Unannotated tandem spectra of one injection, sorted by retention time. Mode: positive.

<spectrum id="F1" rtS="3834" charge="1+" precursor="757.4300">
<Mz>184.0856 341.0554 342.0027 343.1046 379.4080 380.4599 381.4120 382.3755 696.8192 697.6495 698.6459 738.8248 739.8207 740.5229</Mz>
<RelativeIntensity>0.144 0.085 0.243 0.115 0.407 0.648 1.000 0.124 0.090 0.181 0.103 0.340 0.858 0.886</RelativeIntensity>
</spectrum>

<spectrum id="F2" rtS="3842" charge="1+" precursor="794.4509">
<Mz>184.0727 252.2675 264.2676 282.2781 616.6372</Mz>
<RelativeIntensity>0.244 0.109 1.000 0.106 0.042</RelativeIntensity>
</spectrum>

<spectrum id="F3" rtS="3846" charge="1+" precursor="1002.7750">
<Mz>550.6655 578.7009 629.6683 660.8622 840.7509 861.9688 917.7794 943.2241 944.7064 956.7841 966.9711 967.8881 984.9285 985.8805</Mz>
<RelativeIntensity>0.111 0.054 0.112 0.368 0.057 0.052 0.098 0.181 0.097 0.088 0.055 0.057 1.000 0.103</RelativeIntensity>
</spectrum>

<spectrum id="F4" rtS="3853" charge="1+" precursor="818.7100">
<Mz>184.0423 185.0285 186.0472 800.8258</Mz>
<RelativeIntensity>1.000 0.223 0.086 0.218</RelativeIntensity>
</spectrum>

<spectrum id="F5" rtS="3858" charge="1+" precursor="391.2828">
<Mz>71.0750 113.0956 148.9635 167.0283 261.0670 279.1137 373.3318</Mz>
<RelativeIntensity>0.141 0.338 0.878 0.226 0.186 1.000 0.057</RelativeIntensity>
</spectrum>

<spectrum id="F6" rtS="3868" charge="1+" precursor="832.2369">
<Mz>149.0444 184.0727 221.0836 225.0422 239.0941 281.0502 285.0087 299.0607 341.0166 344.9753 355.0688 359.0273 400.9834 415.0351</Mz>
<RelativeIntensity>0.328 0.141 0.393 0.190 0.223 0.317 0.237 0.453 0.144 0.091 1.000 0.263 0.091 0.229</RelativeIntensity>
</spectrum>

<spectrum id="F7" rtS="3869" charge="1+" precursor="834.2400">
<Mz>149.0444 184.0726 221.0835 225.0422 239.0940 281.0501 285.0085 299.0606 300.0610 301.0575 355.0686 356.0691 357.0661 359.0272</Mz>
<RelativeIntensity>0.643 0.291 0.591 0.278 0.346 0.413 0.352 0.656 0.222 0.232 1.000 0.482 0.673 0.307</RelativeIntensity>
</spectrum>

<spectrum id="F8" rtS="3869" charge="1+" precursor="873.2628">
<Mz>146.9809 184.0726 185.0760 813.5762</Mz>
<RelativeIntensity>0.088 1.000 0.109 0.048</RelativeIntensity>
</spectrum>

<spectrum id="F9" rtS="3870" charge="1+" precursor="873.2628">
<Mz>184.0204 504.4113 599.6481 687.8281 785.7102 813.5720 814.6466 817.8234 829.8804 836.9169 837.9368 840.8977 854.8678 855.8644</Mz>
<RelativeIntensity>0.166 0.054 0.081 0.194 0.072 1.000 0.403 0.056 0.061 0.066 0.053 0.054 0.460 0.342</RelativeIntensity>
</spectrum>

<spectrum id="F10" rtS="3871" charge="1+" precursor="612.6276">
<Mz>191.0481 262.2291 264.2627 283.1918 355.0554 356.0970 357.0817 373.0859 547.5632 577.6866 579.1335 593.6837 594.7473 595.6368</Mz>
<RelativeIntensity>0.099 0.670 0.271 0.067 0.563 0.372 1.000 0.074 0.064 0.084 0.111 0.083 0.444 0.162</RelativeIntensity>
</spectrum>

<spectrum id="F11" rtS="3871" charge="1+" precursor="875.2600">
<Mz>120.9656 146.9809 164.0077 184.0726 185.0764 733.6091 734.6111 815.5831 816.5969</Mz>
<RelativeIntensity>0.074 0.071 0.118 1.000 0.046 0.128 0.116 0.042 0.049</RelativeIntensity>
</spectrum>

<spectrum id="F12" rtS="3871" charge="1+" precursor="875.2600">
<Mz>184.1004 689.7617 690.7587 733.7084 734.6962 787.8451 814.8097 815.7061 816.6984 831.6212 832.6744 839.9727 856.9546 857.8944</Mz>
<RelativeIntensity>0.207 0.260 0.102 0.537 0.385 0.070 0.090 1.000 0.578 0.752 0.357 0.077 0.339 0.286</RelativeIntensity>
</spectrum>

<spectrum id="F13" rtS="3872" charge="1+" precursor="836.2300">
<Mz>149.0444 184.0727 221.0835 223.0803 239.0941 283.0477 299.0606 301.0575 355.0687 356.0691 357.0664 358.0660 359.0617 652.5970</Mz>
<RelativeIntensity>0.590 0.564 0.479 0.288 0.286 0.287 0.428 0.439 0.593 0.503 1.000 0.387 0.280 0.385</RelativeIntensity>
</spectrum>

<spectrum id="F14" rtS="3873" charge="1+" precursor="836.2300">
<Mz>281.0619 282.0820 283.0905 355.1083 356.1299 357.1235 358.1122 359.1867 431.1488 505.1941 507.2155 776.7429 777.7332 819.1658</Mz>
<RelativeIntensity>0.190 0.124 0.241 0.529 0.551 1.000 0.455 0.285 0.124 0.165 0.117 0.462 0.272 0.151</RelativeIntensity>
</spectrum>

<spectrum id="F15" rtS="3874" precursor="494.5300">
<Mz>272.3095 300.3311 368.4044 382.2453 402.3708 419.5146 420.4460 424.4829 434.4402 436.4665 439.2480 449.4467 476.5241 477.4598</Mz>
<RelativeIntensity>0.151 0.147 0.102 0.068 0.091 0.058 0.159 0.059 0.156 0.094 1.000 0.073 0.903 0.283</RelativeIntensity>
</spectrum>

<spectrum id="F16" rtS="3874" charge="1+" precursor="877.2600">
<Mz>184.0417 185.0103 694.7609 735.7570 736.7926 817.7383 818.7434 827.8677 833.7754 834.7880 844.8939 859.0380 859.8958 860.7954</Mz>
<RelativeIntensity>1.000 0.076 0.103 0.705 0.438 0.553 0.444 0.114 0.388 0.126 0.067 0.469 0.318 0.058</RelativeIntensity>
</spectrum>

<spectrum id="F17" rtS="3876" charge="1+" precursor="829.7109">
<Mz>184.0433 184.9816 688.7670 689.7380 771.6696 812.1586 812.8751</Mz>
<RelativeIntensity>1.000 0.141 0.062 0.546 0.086 0.043 0.376</RelativeIntensity>
</spectrum>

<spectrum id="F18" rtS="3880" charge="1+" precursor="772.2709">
<Mz>147.0652 149.0445 167.0550 184.0729 207.0317 221.0838 225.0424 239.0943 281.0504 295.1025 299.0609 313.1129 355.0691 369.1208</Mz>
<RelativeIntensity>0.050 0.565 0.134 0.488 0.077 1.000 0.742 0.578 0.307 0.346 0.452 0.057 0.123 0.141</RelativeIntensity>
</spectrum>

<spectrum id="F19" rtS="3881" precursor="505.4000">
<Mz>123.0715 137.0663 151.1110 165.2026 193.1608 281.2176 337.3328 351.3832 365.4503 379.4318 393.4583 421.4718 487.5968 488.4533</Mz>
<RelativeIntensity>0.106 0.089 0.165 0.121 0.091 0.104 0.117 0.113 0.120 0.148 0.121 0.162 1.000 0.123</RelativeIntensity>
</spectrum>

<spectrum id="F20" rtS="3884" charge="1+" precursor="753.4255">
<Mz>339.9869 361.3506 379.3560 392.2965 393.2991 696.6353 697.6406 734.7389 735.8695 736.4941</Mz>
<RelativeIntensity>0.199 0.337 1.000 0.091 0.084 0.066 0.073 0.086 0.265 0.257</RelativeIntensity>
</spectrum>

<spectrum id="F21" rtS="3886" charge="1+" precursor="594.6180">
<Mz>239.2144 267.2697 295.2928 300.2821 309.3200 310.3264 311.3334 323.3438 327.3411 328.3769 536.6809 559.6469 576.6583 577.6309</Mz>
<RelativeIntensity>0.114 0.379 0.487 0.090 0.270 0.234 0.068 0.292 0.072 0.182 0.127 0.106 1.000 0.409</RelativeIntensity>
</spectrum>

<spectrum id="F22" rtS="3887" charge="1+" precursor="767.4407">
<Mz>340.0303 375.4210 393.4088 626.6146 636.9291 707.7208 711.6760 748.7701 749.7754 750.5642</Mz>
<RelativeIntensity>0.149 0.397 1.000 0.191 0.042 0.050 0.179 0.081 0.314 0.322</RelativeIntensity>
</spectrum>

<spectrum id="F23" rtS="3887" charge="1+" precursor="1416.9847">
<Mz>421.2567 642.5351 766.7965 789.7913 792.6707 853.5298 1052.8499 1234.1898 1355.0709 1373.2783 1376.2017 1398.4288 1399.4637 1400.2693</Mz>
<RelativeIntensity>0.293 0.474 0.312 0.346 0.326 0.287 0.542 0.257 0.309 0.303 0.309 0.258 1.000 0.388</RelativeIntensity>
</spectrum>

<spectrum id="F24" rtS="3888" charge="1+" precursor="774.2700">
<Mz>149.0444 167.0548 184.0728 221.0837 222.0840 223.0799 225.0422 226.0422 227.0383 239.0941 281.0500 295.1020 299.0607 301.0578</Mz>
<RelativeIntensity>0.648 0.172 0.760 1.000 0.227 0.248 0.764 0.183 0.186 0.535 0.253 0.241 0.347 0.173</RelativeIntensity>
</spectrum>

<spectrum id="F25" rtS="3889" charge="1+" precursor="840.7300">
<Mz>146.9812 184.0726 185.0762 207.9972 656.6249 657.6301 775.5402 781.6237</Mz>
<RelativeIntensity>0.168 1.000 0.045 0.041 0.064 0.347 0.042 0.205</RelativeIntensity>
</spectrum>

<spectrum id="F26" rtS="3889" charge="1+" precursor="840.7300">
<Mz>184.0258 655.6613 657.8134 660.8473 699.7516 763.5618 780.8993 781.7415 782.7393 793.6824 797.6503 822.8441</Mz>
<RelativeIntensity>0.071 0.417 0.053 0.087 0.047 0.065 0.122 1.000 0.055 0.120 0.041 0.414</RelativeIntensity>
</spectrum>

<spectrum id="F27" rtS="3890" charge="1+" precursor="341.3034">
<Mz>81.0577 83.0610 85.0555 95.0563 97.0697 109.0719 111.0784 123.0256 137.0597 249.2928 267.2455 281.2249 285.2697 323.1983</Mz>
<RelativeIntensity>0.241 0.156 0.093 0.296 0.309 0.251 0.185 0.216 0.183 0.124 0.544 0.065 1.000 0.105</RelativeIntensity>
</spectrum>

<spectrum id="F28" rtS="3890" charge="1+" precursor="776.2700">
<Mz>149.0443 151.0410 184.0726 185.0766 221.0834 222.0837 223.0800 225.0421 226.0420 227.0383 239.0940 241.0906 283.0469 301.0575</Mz>
<RelativeIntensity>0.132 0.043 1.000 0.055 0.153 0.071 0.104 0.118 0.057 0.078 0.075 0.058 0.041 0.060</RelativeIntensity>
</spectrum>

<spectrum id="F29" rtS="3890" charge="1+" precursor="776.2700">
<Mz>184.0923 221.1239 222.1128 223.0807 295.1159 296.1322 297.1274 369.1375 370.1425 371.1711 372.1489 373.1401 392.3253 759.1505</Mz>
<RelativeIntensity>0.813 0.626 0.354 0.591 0.408 0.351 0.609 0.359 0.338 0.808 0.319 0.310 0.327 1.000</RelativeIntensity>
</spectrum>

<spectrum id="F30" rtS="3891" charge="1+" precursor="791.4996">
<Mz>184.0769 322.0191 417.5079 435.4892 605.6959 606.6456 650.7001 772.8992 774.0380 774.7458</Mz>
<RelativeIntensity>0.169 0.130 0.363 0.716 0.117 1.000 0.041 0.052 0.127 0.100</RelativeIntensity>
</spectrum>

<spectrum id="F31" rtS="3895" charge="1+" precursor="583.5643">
<Mz>229.1918 282.3493 283.3215 300.3669 313.2641 519.4473 523.5072 527.5357 537.6725 547.6252 548.6076 564.6265 565.6021 566.5692</Mz>
<RelativeIntensity>0.153 0.056 0.071 0.080 0.110 0.109 0.069 0.164 0.059 0.064 0.156 0.261 1.000 0.312</RelativeIntensity>
</spectrum>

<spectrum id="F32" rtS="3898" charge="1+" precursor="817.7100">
<Mz>184.1070 185.1029 186.0684 676.7612 799.8674</Mz>
<RelativeIntensity>1.000 0.139 0.040 0.211 0.225</RelativeIntensity>
</spectrum>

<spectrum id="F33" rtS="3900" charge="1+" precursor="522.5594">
<Mz>97.1011 200.2006 254.2835 266.2840 268.2995 270.2784 270.3152 272.2944 294.3151 296.3306 298.3098 300.3257 504.5501 522.5541</Mz>
<RelativeIntensity>0.009 0.020 0.008 0.044 0.157 0.011 0.010 0.022 0.161 0.043 0.014 0.010 0.108 1.000</RelativeIntensity>
</spectrum>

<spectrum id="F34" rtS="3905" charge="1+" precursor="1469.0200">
<Mz>574.5757 601.6595 853.5873 869.6156 871.4941 877.5815 879.6398 894.5081 895.5581 897.6262 1369.1117 1409.9031 1437.6196 1451.2252</Mz>
<RelativeIntensity>0.283 0.322 0.260 0.916 0.481 0.492 0.812 0.264 1.000 0.861 0.299 0.420 0.521 0.912</RelativeIntensity>
</spectrum>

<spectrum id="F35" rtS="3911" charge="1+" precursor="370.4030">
<Mz>300.3622 314.3864 352.4140 353.2605</Mz>
<RelativeIntensity>0.227 0.050 1.000 0.042</RelativeIntensity>
</spectrum>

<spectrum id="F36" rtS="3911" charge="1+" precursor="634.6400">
<Mz>264.3266 265.3209 266.3114 282.2881 283.3090 369.4547 603.8291 604.7606 615.8010 616.7349</Mz>
<RelativeIntensity>0.379 0.486 0.156 0.061 0.067 0.050 0.062 0.135 0.381 1.000</RelativeIntensity>
</spectrum>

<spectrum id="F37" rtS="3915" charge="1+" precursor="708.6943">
<Mz>409.4428 577.7367 603.5916 621.7578 632.7108 647.9266 650.6541 651.8514 652.6980 663.3689 673.7277 689.8612 690.7720 691.7738</Mz>
<RelativeIntensity>0.202 0.104 0.122 0.124 0.678 0.100 1.000 0.193 0.398 0.399 0.214 0.188 0.870 0.628</RelativeIntensity>
</spectrum>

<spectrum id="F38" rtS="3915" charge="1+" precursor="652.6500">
<Mz>296.3303 324.3611 325.3650 339.3445 340.3561 352.3924 356.3869 366.3722 367.3757 368.3873 606.6522 616.6754 633.6704 634.6838</Mz>
<RelativeIntensity>0.094 0.592 0.152 0.083 0.412 0.518 0.094 0.122 0.140 0.412 0.265 0.129 0.287 1.000</RelativeIntensity>
</spectrum>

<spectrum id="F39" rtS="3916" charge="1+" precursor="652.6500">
<Mz>324.3941 352.3810 396.4154 589.7853 606.7235 616.7973 633.8684 634.7881 635.7540</Mz>
<RelativeIntensity>0.044 0.042 0.045 0.057 0.156 0.076 0.088 1.000 0.137</RelativeIntensity>
</spectrum>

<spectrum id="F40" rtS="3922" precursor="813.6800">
<Mz>184.0566 184.9025 628.6552 753.9290 754.7668 795.7845</Mz>
<RelativeIntensity>1.000 0.048 0.069 0.049 0.042 0.446</RelativeIntensity>
</spectrum>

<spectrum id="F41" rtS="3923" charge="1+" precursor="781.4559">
<Mz>339.9800 389.3969 407.4076 764.2871</Mz>
<RelativeIntensity>0.156 0.409 1.000 0.300</RelativeIntensity>
</spectrum>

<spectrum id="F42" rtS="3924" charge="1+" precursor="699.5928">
<Mz>269.2540 357.3079 375.2998 429.3138 429.9359 681.0016 681.6855</Mz>
<RelativeIntensity>0.051 0.443 0.149 1.000 0.048 0.050 0.408</RelativeIntensity>
</spectrum>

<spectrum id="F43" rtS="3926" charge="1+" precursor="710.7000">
<Mz>634.7518 647.8015 650.7899 651.7888 652.8094 653.5959 654.5809 655.6322 665.6260 674.8219 675.7125 691.7897 692.7590 693.7266</Mz>
<RelativeIntensity>0.087 0.075 0.064 0.064 0.776 0.191 0.868 0.136 0.071 0.081 0.128 0.215 1.000 0.275</RelativeIntensity>
</spectrum>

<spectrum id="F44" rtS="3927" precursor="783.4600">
<Mz>340.1182 341.0261 342.1072 391.4312 407.4403 408.4264 409.4263 600.5593 723.6927 724.6010 764.8608 766.2632</Mz>
<RelativeIntensity>0.190 0.066 0.224 0.355 1.000 0.598 0.932 0.050 0.195 0.100 0.089 0.754</RelativeIntensity>
</spectrum>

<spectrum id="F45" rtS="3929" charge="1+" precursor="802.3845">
<Mz>183.9995 184.9804 617.4274 661.6893 742.7632 744.8606 759.6282 783.8302 784.7821 785.7544</Mz>
<RelativeIntensity>1.000 0.057 0.041 0.879 0.070 0.043 0.050 0.243 0.415 0.041</RelativeIntensity>
</spectrum>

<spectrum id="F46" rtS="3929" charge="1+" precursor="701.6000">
<Mz>97.1009 105.0002 106.0037 106.9960 111.1165</Mz>
<RelativeIntensity>0.076 1.000 0.144 0.447 0.043</RelativeIntensity>
</spectrum>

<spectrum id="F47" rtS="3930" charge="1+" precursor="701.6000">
<Mz>269.3200 270.3199 357.2821 358.2808 359.2676 375.2812 376.2938 377.2867 429.3480 430.3198 431.3008 641.7062 682.6569 683.6611</Mz>
<RelativeIntensity>0.063 0.045 0.333 0.450 0.429 0.109 0.153 0.140 0.539 1.000 0.927 0.050 0.657 0.994</RelativeIntensity>
</spectrum>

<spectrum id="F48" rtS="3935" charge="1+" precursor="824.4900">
<Mz>184.0719 551.6760 643.8456 644.9667 661.8743 662.8558 683.7765 764.7020 765.6853 766.7821 781.7772 805.9124 806.8492 807.8121</Mz>
<RelativeIntensity>0.705 0.130 0.471 0.239 0.126 0.121 0.448 0.351 1.000 0.158 0.289 0.324 0.740 0.175</RelativeIntensity>
</spectrum>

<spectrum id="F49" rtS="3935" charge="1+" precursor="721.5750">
<Mz>184.0726 347.2906 397.2732 721.5742</Mz>
<RelativeIntensity>0.244 0.059 1.000 0.266</RelativeIntensity>
</spectrum>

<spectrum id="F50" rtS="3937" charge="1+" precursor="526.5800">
<Mz>507.8041 508.7841</Mz>
<RelativeIntensity>1.000 0.056</RelativeIntensity>
</spectrum>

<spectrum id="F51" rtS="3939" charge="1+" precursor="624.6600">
<Mz>267.3090 268.2857 269.3138 323.3960 324.3912 325.3614 328.4070 588.7555 605.7771 606.7675</Mz>
<RelativeIntensity>0.266 0.232 0.061 0.272 0.347 0.100 0.107 0.095 0.220 1.000</RelativeIntensity>
</spectrum>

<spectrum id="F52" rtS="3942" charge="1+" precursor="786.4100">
<Mz>184.0547 392.4238 448.4374 601.6505 699.6456 726.7552 727.7977 767.8865 768.8319 769.6598</Mz>
<RelativeIntensity>1.000 0.068 0.251 0.074 0.052 0.064 0.050 0.216 0.287 0.066</RelativeIntensity>
</spectrum>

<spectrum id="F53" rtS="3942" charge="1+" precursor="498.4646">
<Mz>268.2991 269.3026 297.3333 479.5379 498.4657</Mz>
<RelativeIntensity>0.006 0.008 0.006 0.006 1.000</RelativeIntensity>
</spectrum>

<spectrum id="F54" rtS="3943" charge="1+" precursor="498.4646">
<Mz>338.4116 479.6802</Mz>
<RelativeIntensity>0.419 1.000</RelativeIntensity>
</spectrum>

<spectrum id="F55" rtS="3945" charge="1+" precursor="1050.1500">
<Mz>524.5758 525.5790 526.5825</Mz>
<RelativeIntensity>0.491 1.000 0.496</RelativeIntensity>
</spectrum>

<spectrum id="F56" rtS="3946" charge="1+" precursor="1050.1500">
<Mz>524.7237 525.6594 526.5977</Mz>
<RelativeIntensity>0.535 1.000 0.462</RelativeIntensity>
</spectrum>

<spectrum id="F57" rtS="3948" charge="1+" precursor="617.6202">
<Mz>267.2565 309.2825 323.3468 337.3079 351.3828 365.3855 379.4237 393.3949 407.4457 435.4861 449.5048 533.5684 561.6353 599.6904</Mz>
<RelativeIntensity>0.138 0.125 0.116 0.115 0.117 0.138 0.110 0.138 0.134 0.109 0.105 0.104 0.106 1.000</RelativeIntensity>
</spectrum>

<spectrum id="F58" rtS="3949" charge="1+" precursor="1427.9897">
<Mz>561.6826 825.7067 850.5765 851.6146 852.7142 853.6051 876.4360 879.5477 1135.9554 1366.3472 1384.1666 1392.6522 1409.6694 1410.4446</Mz>
<RelativeIntensity>0.389 0.384 0.600 0.931 0.323 0.350 0.401 0.288 0.268 0.295 0.746 0.387 0.315 1.000</RelativeIntensity>
</spectrum>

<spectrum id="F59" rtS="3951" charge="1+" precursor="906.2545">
<Mz>149.0445 167.0550 221.0838 225.0423 239.0943 281.0504 285.0089 299.0609 341.0167 355.0691 359.0275 400.9837 415.0353 429.0877</Mz>
<RelativeIntensity>0.468 0.128 0.604 0.419 0.360 0.332 0.293 0.524 0.483 1.000 0.838 0.134 0.178 0.338</RelativeIntensity>
</spectrum>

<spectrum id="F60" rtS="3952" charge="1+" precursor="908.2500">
<Mz>149.0443 221.0835 225.0421 239.0939 281.0500 285.0084 299.0605 341.0164 355.0686 356.0691 357.0664 359.0271 360.0274 361.0246</Mz>
<RelativeIntensity>0.825 0.894 0.622 0.462 0.380 0.349 0.588 0.496 1.000 0.450 0.587 0.860 0.441 0.505</RelativeIntensity>
</spectrum>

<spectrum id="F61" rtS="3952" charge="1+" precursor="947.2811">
<Mz>678.6606 775.8057 797.8242 862.7162 879.8762 884.0952 887.0176 888.0449 889.1901 897.9399 911.9945 928.9966 929.9580 930.8895</Mz>
<RelativeIntensity>0.084 0.087 0.138 0.113 0.110 0.086 0.249 0.300 0.286 0.187 0.166 1.000 0.783 0.100</RelativeIntensity>
</spectrum>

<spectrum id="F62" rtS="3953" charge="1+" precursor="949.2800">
<Mz>617.6675 653.6768 861.1465 863.9937 864.8889 888.9287 889.7213 890.8240 913.8383 914.9103 917.0244 930.9012 931.9110 932.8547</Mz>
<RelativeIntensity>0.088 0.094 0.083 0.091 0.108 0.150 0.161 0.238 0.532 0.119 0.104 0.916 1.000 0.248</RelativeIntensity>
</spectrum>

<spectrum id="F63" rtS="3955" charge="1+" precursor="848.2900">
<Mz>149.0444 167.0551 184.0726 221.0837 222.0838 223.0800 225.0422 226.0419 227.0379 239.0941 240.0947 281.0502 295.1021 299.0609</Mz>
<RelativeIntensity>0.616 0.152 0.584 1.000 0.211 0.166 0.841 0.201 0.182 0.591 0.151 0.232 0.246 0.359</RelativeIntensity>
</spectrum>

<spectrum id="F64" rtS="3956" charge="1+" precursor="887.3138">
<Mz>307.2532 369.2951 587.5803 826.9604 827.8921 828.8201 829.9102 840.9695 850.8417 854.9769 855.8638 868.9227 869.8690 870.8832</Mz>
<RelativeIntensity>0.168 0.097 0.092 0.286 0.387 0.241 0.095 0.104 0.122 0.096 0.109 1.000 0.987 0.209</RelativeIntensity>
</spectrum>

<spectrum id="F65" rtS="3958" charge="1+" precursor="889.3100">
<Mz>532.6722 618.8867 632.6663 633.7900 828.7828 829.8723 830.7677 831.7800 852.9606 853.9949 856.9564 870.9558 871.9486 872.7756</Mz>
<RelativeIntensity>0.123 0.127 0.127 0.118 0.200 0.577 0.415 0.455 0.188 0.184 0.117 0.934 1.000 0.216</RelativeIntensity>
</spectrum>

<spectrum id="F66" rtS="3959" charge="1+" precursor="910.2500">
<Mz>149.0444 221.0835 223.0799 225.0423 239.0941 299.0608 301.0581 343.0132 355.0690 356.0695 357.0665 359.0287 360.0276 361.0244</Mz>
<RelativeIntensity>0.824 0.771 0.362 0.592 0.390 0.442 0.439 0.449 0.643 0.557 1.000 0.604 0.403 0.788</RelativeIntensity>
</spectrum>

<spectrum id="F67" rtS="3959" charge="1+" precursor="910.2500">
<Mz>341.0092 342.0491 343.0032 355.0785 356.0503 357.0438 358.0241 429.0918 430.1160 431.1031 432.1089 433.1039 891.9000 893.0013</Mz>
<RelativeIntensity>0.215 0.125 0.280 0.339 0.281 0.458 0.156 0.398 0.444 1.000 0.527 0.346 0.194 0.317</RelativeIntensity>
</spectrum>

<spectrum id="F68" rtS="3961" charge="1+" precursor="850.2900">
<Mz>149.0444 151.0412 184.0727 221.0837 222.0841 223.0805 225.0422 226.0426 227.0386 239.0943 240.0949 241.0909 299.0607 301.0580</Mz>
<RelativeIntensity>0.442 0.153 1.000 0.590 0.287 0.355 0.590 0.223 0.291 0.329 0.130 0.184 0.155 0.211</RelativeIntensity>
</spectrum>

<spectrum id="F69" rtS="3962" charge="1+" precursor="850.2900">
<Mz>221.0657 222.0436 223.0409 283.0944 295.0721 296.1241 297.1262 298.1288 369.1550 370.1581 371.1649 372.1580 832.0128 833.2526</Mz>
<RelativeIntensity>0.773 0.488 0.602 0.286 0.602 0.408 0.728 0.341 0.531 0.367 1.000 0.365 0.321 0.798</RelativeIntensity>
</spectrum>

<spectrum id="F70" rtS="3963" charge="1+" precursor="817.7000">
<Mz>184.0379 185.0397 186.0148 676.7603 799.2209 799.8545</Mz>
<RelativeIntensity>1.000 0.160 0.051 0.077 0.043 0.319</RelativeIntensity>
</spectrum>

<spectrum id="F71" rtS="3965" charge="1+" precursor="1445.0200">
<Mz>832.6760 850.5530 851.6134 869.6489 871.6135 877.7524 897.5542 1189.8669 1371.0983 1385.1187 1409.3921 1414.1187 1426.8751 1427.6283</Mz>
<RelativeIntensity>0.478 0.495 0.674 0.567 0.718 0.525 0.470 0.595 0.516 0.951 0.557 0.533 0.539 1.000</RelativeIntensity>
</spectrum>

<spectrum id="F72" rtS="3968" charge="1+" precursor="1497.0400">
<Mz>874.6509 875.6224 876.6095 877.5131 879.5096 895.5719 896.6050 897.5902 898.5725 899.5974 902.3600 904.6281 919.6447 1215.8558</Mz>
<RelativeIntensity>0.077 0.128 0.093 0.163 0.406 0.241 0.093 1.000 0.086 0.174 0.088 0.116 0.082 0.070</RelativeIntensity>
</spectrum>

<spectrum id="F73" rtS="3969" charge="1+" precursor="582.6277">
<Mz>272.2872 273.2847 300.3307 301.3294 329.3542 356.4061 522.2953 524.4143 526.6010 527.5272 547.5473 563.7046 564.6711 565.5770</Mz>
<RelativeIntensity>0.111 0.139 0.335 0.280 0.204 0.102 0.146 0.126 0.112 0.113 0.086 0.494 1.000 0.505</RelativeIntensity>
</spectrum>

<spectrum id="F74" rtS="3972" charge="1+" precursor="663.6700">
<Mz>439.2015 495.2638 551.3270 607.3887</Mz>
<RelativeIntensity>0.117 1.000 0.772 0.268</RelativeIntensity>
</spectrum>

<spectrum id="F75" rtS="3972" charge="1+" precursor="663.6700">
<Mz>551.3876 607.4330 608.1293 645.7400</Mz>
<RelativeIntensity>0.154 1.000 0.043 0.073</RelativeIntensity>
</spectrum>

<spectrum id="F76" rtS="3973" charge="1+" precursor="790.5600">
<Mz>184.0456 185.0576 605.6210 606.3784 649.6146 747.6064 771.8672 772.8567</Mz>
<RelativeIntensity>0.308 0.057 1.000 0.052 0.075 0.043 0.047 0.095</RelativeIntensity>
</spectrum>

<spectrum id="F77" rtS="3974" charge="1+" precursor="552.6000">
<Mz>268.2990 272.2944 282.3146 294.3150 295.3185 296.3306 297.3341 300.3254 533.5843 534.5964 552.6026</Mz>
<RelativeIntensity>0.010 0.024 0.014 0.029 0.034 0.175 0.034 0.067 0.045 0.058 1.000</RelativeIntensity>
</spectrum>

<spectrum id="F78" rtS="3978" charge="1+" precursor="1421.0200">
<Mz>785.7267 794.8184 814.9443 845.6580 872.8635 873.6707 875.7454 885.4739 1096.9440 1360.9977 1362.4781 1385.3986 1402.9948 1403.6914</Mz>
<RelativeIntensity>0.252 0.269 0.284 0.416 0.343 0.639 0.281 0.257 0.282 0.339 0.349 0.368 0.567 1.000</RelativeIntensity>
</spectrum>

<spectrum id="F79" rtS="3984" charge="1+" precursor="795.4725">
<Mz>184.1087 264.2720 265.3333 340.0522 403.4846 421.4386 614.7563 615.7263 654.6028 736.6565 739.7473 776.7864 777.8926 778.6013</Mz>
<RelativeIntensity>0.065 0.142 0.061 0.147 0.414 1.000 0.163 0.142 0.248 0.105 0.284 0.144 0.443 0.176</RelativeIntensity>
</spectrum>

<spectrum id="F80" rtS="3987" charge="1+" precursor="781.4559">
<Mz>340.0408 389.4329 392.3323 407.4331 721.6879 722.7695 725.7277 746.8282 762.7599 763.9554 764.5787</Mz>
<RelativeIntensity>0.128 0.412 0.055 1.000 0.059 0.049 0.050 0.045 0.075 0.242 0.215</RelativeIntensity>
</spectrum>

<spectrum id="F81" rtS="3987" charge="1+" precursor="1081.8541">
<Mz>106.8810 144.0380 167.9196 184.0728 247.2607 308.3142 416.4993 424.3913 445.3181 473.3483 474.3525 639.2184 769.4852 775.4211</Mz>
<RelativeIntensity>0.063 0.054 0.060 0.257 0.057 0.060 0.060 0.054 0.234 1.000 0.122 0.065 0.066 0.059</RelativeIntensity>
</spectrum>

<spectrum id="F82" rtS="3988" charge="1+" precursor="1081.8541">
<Mz>445.3376 473.4529 474.4214 505.4536 605.5816 606.6316 669.5427 781.5771 1024.0222 1049.8889 1052.9829 1063.2056 1064.1660 1065.0903</Mz>
<RelativeIntensity>0.296 0.852 0.178 0.189 0.381 0.601 0.229 0.366 0.265 0.225 0.211 0.459 1.000 0.198</RelativeIntensity>
</spectrum>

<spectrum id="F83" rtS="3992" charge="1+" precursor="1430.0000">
<Mz>795.5876 802.4449 822.9825 839.5021 851.6653 852.7316 853.5679 867.5837 1370.4138 1389.1967 1398.1708 1400.4353 1411.5790 1412.5109</Mz>
<RelativeIntensity>0.369 0.597 0.406 0.443 0.921 0.704 0.379 0.779 0.602 0.449 0.523 0.413 1.000 0.770</RelativeIntensity>
</spectrum>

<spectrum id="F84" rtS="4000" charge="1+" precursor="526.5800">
<Mz>507.7572 508.7317</Mz>
<RelativeIntensity>1.000 0.153</RelativeIntensity>
</spectrum>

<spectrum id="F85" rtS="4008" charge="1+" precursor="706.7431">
<Mz>184.0523 565.6736 579.3455 580.5928 581.5701 646.7848 648.7616 660.7465 670.7697 671.8043 674.7736 688.1034 688.8130 689.7534</Mz>
<RelativeIntensity>0.402 0.089 0.087 0.176 0.067 0.094 0.164 0.066 0.117 0.046 0.061 0.131 1.000 0.610</RelativeIntensity>
</spectrum>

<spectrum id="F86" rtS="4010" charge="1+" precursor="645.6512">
<Mz>393.4158 421.4366 435.4221 449.4576 477.5105 491.5442 505.5590 519.5930 547.6155 561.7292 575.6532 587.5572 609.7505 627.7255</Mz>
<RelativeIntensity>0.086 0.087 0.107 0.099 0.109 0.089 0.102 0.105 0.091 0.110 0.079 0.098 0.118 1.000</RelativeIntensity>
</spectrum>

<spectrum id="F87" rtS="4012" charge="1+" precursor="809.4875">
<Mz>339.9990 417.4830 435.4618 750.7294 792.3053</Mz>
<RelativeIntensity>0.143 0.498 1.000 0.050 0.267</RelativeIntensity>
</spectrum>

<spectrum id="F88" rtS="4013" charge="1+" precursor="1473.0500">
<Mz>850.7555 855.5697 869.1709 871.6194 873.5992 877.5641 878.5562 879.5148 881.6918 897.6199 1216.9192 1412.8453 1454.7114 1455.8479</Mz>
<RelativeIntensity>0.370 0.381 0.283 0.262 0.667 0.546 1.000 0.463 0.283 0.539 0.272 0.383 0.274 0.597</RelativeIntensity>
</spectrum>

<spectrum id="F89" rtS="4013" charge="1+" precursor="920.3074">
<Mz>147.0652 149.0445 167.0549 184.0728 207.0316 221.0838 225.0423 239.0942 281.0503 295.1024 299.0608 313.1130 355.0690 369.1206</Mz>
<RelativeIntensity>0.049 0.620 0.146 0.865 0.087 1.000 0.867 0.588 0.328 0.294 0.467 0.052 0.140 0.109</RelativeIntensity>
</spectrum>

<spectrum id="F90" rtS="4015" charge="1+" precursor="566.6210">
<Mz>267.3007 281.3538 282.3463 299.3444 300.3613 309.3633 327.3839 328.4018 370.4167 536.6595 547.6527 548.8135 549.6849</Mz>
<RelativeIntensity>0.109 0.140 0.233 0.045 0.802 0.150 0.042 0.059 0.122 0.053 0.077 0.375 1.000</RelativeIntensity>
</spectrum>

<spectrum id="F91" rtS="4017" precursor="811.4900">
<Mz>184.1152 340.0065 341.0049 342.0514 417.4146 418.4544 419.4634 435.4848 436.4910 437.5002 751.6343 752.6783 792.9491 794.3082</Mz>
<RelativeIntensity>0.077 0.175 0.069 0.125 0.412 0.239 0.438 0.799 0.571 1.000 0.141 0.127 0.099 0.686</RelativeIntensity>
</spectrum>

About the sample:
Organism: Homo sapiens
MS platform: LTQ Orbitrap Velos
Preparation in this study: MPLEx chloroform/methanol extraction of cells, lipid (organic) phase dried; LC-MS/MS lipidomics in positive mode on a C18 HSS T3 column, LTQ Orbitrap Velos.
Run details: method: lipidomics LC-MS/MS, HSST3 column, positive mode; treatment: mock infection (control); material: primary lung fibroblasts; time: 0 h
Title: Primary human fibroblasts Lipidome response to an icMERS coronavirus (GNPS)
